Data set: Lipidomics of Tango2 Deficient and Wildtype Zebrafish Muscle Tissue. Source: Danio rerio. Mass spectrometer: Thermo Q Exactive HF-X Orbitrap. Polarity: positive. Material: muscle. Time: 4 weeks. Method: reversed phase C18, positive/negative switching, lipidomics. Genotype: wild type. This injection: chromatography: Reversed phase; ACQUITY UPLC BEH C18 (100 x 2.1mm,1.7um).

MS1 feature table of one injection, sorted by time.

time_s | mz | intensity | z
834 | 617.5142 | 5.7e6 | 1
834 | 976.8335 | 5.0e6 | 1
834 | 1777.4374 | 4.8e6 | -
834 | 964.8339 | 4.3e6 | -
834 | 505.4249 | 4.3e6 | -
834 | 317.2474 | 4.2e6 | -
834 | 1760.4566 | 4.0e6 | -
834 | 1577.4290 | 2.7e6 | -
834 | 1448.9677 | 1.9e6 | -
835 | 889.6683 | 3.3e7 | 1
835 | 833.7014 | 1.0e7 | 1
835 | 261.2212 | 8.5e6 | -
835 | 335.2580 | 5.4e6 | -
835 | 613.4827 | 4.9e6 | -
835 | 1735.4473 | 4.5e6 | 1
835 | 521.4358 | 4.3e6 | -
835 | 1720.4629 | 4.1e6 | -
835 | 639.5819 | 1.9e6 | -
837 | 924.7679 | 1.5e7 | 1
837 | 1046.8143 | 6.4e6 | 1
837 | 724.7180 | 4.6e6 | -
837 | 606.5539 | 2.3e6 | -
837 | 311.2367 | 2.3e6 | -
838 | 695.5035 | 1.9e7 | 1
838 | 977.7561 | 1.7e7 | 1
838 | 999.7420 | 1.7e7 | 1
838 | 1015.7173 | 7.2e6 | -
838 | 962.7287 | 4.0e6 | -
838 | 961.7256 | 3.7e6 | -
838 | 1646.4484 | 3.6e6 | -
838 | 845.6790 | 3.4e6 | -
838 | 893.7971 | 2.3e6 | -
839 | 973.7258 | 2.8e7 | 1
839 | 952.7449 | 2.0e7 | -
839 | 989.7006 | 1.1e7 | 1
839 | 1001.8005 | 4.3e6 | -
839 | 676.5382 | 3.4e6 | -
839 | 1281.3521 | 2.7e6 | -
841 | 928.7741 | 1.1e7 | -
841 | 671.5033 | 7.9e6 | -
